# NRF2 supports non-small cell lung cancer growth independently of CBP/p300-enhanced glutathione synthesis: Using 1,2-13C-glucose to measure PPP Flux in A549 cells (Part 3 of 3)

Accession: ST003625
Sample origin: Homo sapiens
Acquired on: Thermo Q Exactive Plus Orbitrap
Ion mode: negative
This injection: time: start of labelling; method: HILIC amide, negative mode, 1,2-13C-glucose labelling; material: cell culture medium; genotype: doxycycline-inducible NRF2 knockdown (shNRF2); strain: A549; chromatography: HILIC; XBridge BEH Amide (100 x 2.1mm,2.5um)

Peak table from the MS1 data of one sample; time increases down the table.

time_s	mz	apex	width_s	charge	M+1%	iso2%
184	171.027	2.4e5	12	-	-	-
184	117.927	7.3e5	8	-	-	-
184	90.026	2.3e5	12	-	-	-
184	174.001	1.1e5	8	-	-	-
184	144.066	1.0e5	2	-	-	-
185	61.019	1.4e5	3	-	-	-
185	247.013	9.0e4	11	-	-	-
185	60.019	2.0e5	3	-	-	-
185	121.040	1.8e5	3	-	-	-
185	311.020	1.6e5	7	-	-	-
186	243.062	1.4e5	3	-	-	-
186	61.019	1.2e5	2	-	-	-
186	102.018	6.3e4	5	-	-	-
186	341.084	7.2e4	3	-	-	-
187	106.040	2.2e5	1	-	-	-
187	125.899	1.4e5	4	-	-	-
187	88.003	1.9e5	2	-	-	-
187	130.086	3.2e5	1	-	-	-
187	116.933	2.2e5	4	-	-	-
187	201.113	1.1e5	3	-	-	-
188	119.016	1.0e6	1	-	-	-
188	117.927	7.3e5	3	-	-	-
188	151.060	8.1e4	4	-	-	-
188	350.861	7.8e4	19	-	-	-
188	125.899	1.1e5	2	-	-	-
188	182.031	1.1e6	2	1	6	-
188	183.138	1.0e5	72	-	-	-
188	165.074	9.1e4	6	-	-	-
189	171.065	3.2e5	2	1	12	-
189	128.034	1.7e5	3	-	-	-
189	139.025	1.1e5	2	-	-	-
189	127.075	1.1e5	3	-	-	-
189	200.986	9.1e4	2	-	-	-
189	117.927	7.5e5	26	-	-	-
189	248.846	1.9e5	8	-	-	-
189	164.071	8.5e5	6	-	-	-
189	246.075	7.4e4	6	-	-	-
190	119.016	1.1e6	2	-	-	-
190	192.911	1.4e5	51	-	-	-
190	187.097	1.2e5	7	-	-	-
190	125.899	1.2e5	2	-	-	-
190	116.971	1.1e5	2	-	-	-
190	129.018	6.6e4	4	-	-	-
191	217.011	1.0e5	2	-	-	-
191	116.971	1.1e5	5	-	-	-
191	226.075	6.4e4	2	-	-	-
191	119.016	1.1e6	1	-	-	-
191	127.000	1.0e6	2	-	-	-
191	154.946	4.0e5	26	-	-	-
191	116.933	2.1e5	2	-	-	-
191	125.899	1.3e5	1	-	-	-
191	212.090	2.4e5	5	-	-	-
191	200.056	1.1e5	2	-	-	-
191	248.956	8.3e4	3	-	-	-
191	60.014	8.1e4	2	-	-	-
192	272.883	4.4e5	52	-	-	-
192	348.042	1.6e5	49	-	-	-
192	257.015	7.4e4	11	-	-	-
192	173.045	9.5e4	3	-	-	-
192	87.019	7.3e4	10	-	-	-
192	125.899	1.3e5	1	-	-	-
193	199.037	8.8e4	3	-	-	-
193	125.899	1.2e5	1	-	-	-
193	118.932	8.7e4	17	-	-	-
193	247.990	8.4e4	26	-	-	-
193	135.970	4.3e5	24	-	-	-
194	159.938	1.5e5	37	-	-	-
194	404.078	1.2e5	2	-	-	-
195	128.034	8.1e5	2	1	9	-
196	128.034	6.7e5	4	1	11	-
196	125.899	1.6e5	2	-	-	-
196	201.535	9.2e4	3	-	-	-
196	248.956	8.6e4	2	-	-	-
196	248.844	1.6e5	5	-	-	-
196	288.077	1.5e5	6	-	-	-
196	141.091	6.8e4	6	-	-	-
197	106.040	6.3e5	1	-	-	-
197	217.029	4.1e5	6	-	-	-
197	121.040	1.9e5	3	-	-	-
197	161.045	1.0e5	6	-	-	-
197	216.036	9.5e4	6	-	-	-
197	127.000	1.0e6	4	-	-	-
197	116.933	2.2e5	6	-	-	-
197	113.023	1.8e5	7	-	-	-
197	125.899	1.3e5	3	-	-	-
197	233.924	8.7e4	10	-	-	-
197	216.991	6.3e4	4	-	-	-
197	174.992	1.4e5	62	-	-	-
197	248.990	8.6e4	10	-	-	-
197	89.940	6.7e4	6	-	-	-
197	141.021	6.4e4	9	-	-	-
197	143.034	9.5e4	6	-	-	-
198	131.034	5.1e5	3	-	-	-
198	91.029	4.4e5	4	-	-	-
198	179.055	4.1e5	6	-	-	-
198	360.977	1.2e5	12	-	-	-
198	115.039	4.8e5	19	-	-	-
198	217.011	1.1e5	13	-	-	-
199	248.850	1.1e5	2	-	-	-
199	60.031	1.4e5	14	-	-	-
